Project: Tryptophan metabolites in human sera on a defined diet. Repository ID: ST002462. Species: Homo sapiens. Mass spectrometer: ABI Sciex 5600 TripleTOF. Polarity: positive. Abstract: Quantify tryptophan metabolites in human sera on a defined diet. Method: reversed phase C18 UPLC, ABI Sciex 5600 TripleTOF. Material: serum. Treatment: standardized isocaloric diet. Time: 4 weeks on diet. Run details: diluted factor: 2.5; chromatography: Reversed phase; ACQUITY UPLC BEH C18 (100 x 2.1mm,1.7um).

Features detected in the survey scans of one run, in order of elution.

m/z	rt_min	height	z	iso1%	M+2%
225.172	10.73	1.1e2	-	-	-
271.182	10.73	1.0e2	-	-	-
169.138	10.73	5.8e1	-	-	-
261.140	10.77	6.5e2	-	-	-
53.017	10.77	3.4e2	-	-	-
269.169	10.77	1.3e2	-	-	-
169.107	10.77	6.7e1	-	-	-
130.098	10.77	6.0e1	-	-	-
315.177	10.81	6.9e2	-	-	-
153.105	10.81	5.3e2	-	-	-
135.093	10.81	4.1e2	-	-	-
143.120	10.81	3.2e2	-	-	-
238.206	10.81	3.1e2	-	-	-
270.310	10.81	2.1e2	-	-	-
383.249	10.81	2.1e2	-	-	-
241.132	10.81	1.6e2	-	-	-
107.094	10.85	2.5e2	-	-	-
353.236	10.85	2.4e2	-	-	-
199.114	10.85	7.9e1	-	-	-
336.169	10.89	1.8e2	-	-	-
203.127	10.89	1.4e2	-	-	-
167.124	10.89	8.3e1	-	-	-
355.150	10.93	1.6e2	-	-	-
373.264	10.96	3.5e2	-	-	-
329.234	10.96	2.6e2	-	-	-
243.233	10.96	1.7e2	-	-	-
267.187	10.96	1.7e2	-	-	-
323.217	10.96	1.6e2	-	-	-
330.239	10.96	1.3e2	-	-	-
349.260	10.96	1.2e2	-	-	-
195.157	10.96	1.0e2	-	-	-
301.234	11.00	6.8e2	-	-	-
414.350	11.00	6.2e2	-	-	-
397.353	11.00	5.3e2	-	-	-
279.189	11.00	4.9e2	-	-	-
413.317	11.00	3.6e2	-	-	-
341.134	11.00	2.8e2	-	-	-
351.276	11.00	2.8e2	-	-	-
382.268	11.00	2.6e2	-	-	-
237.136	11.00	2.6e2	-	-	-
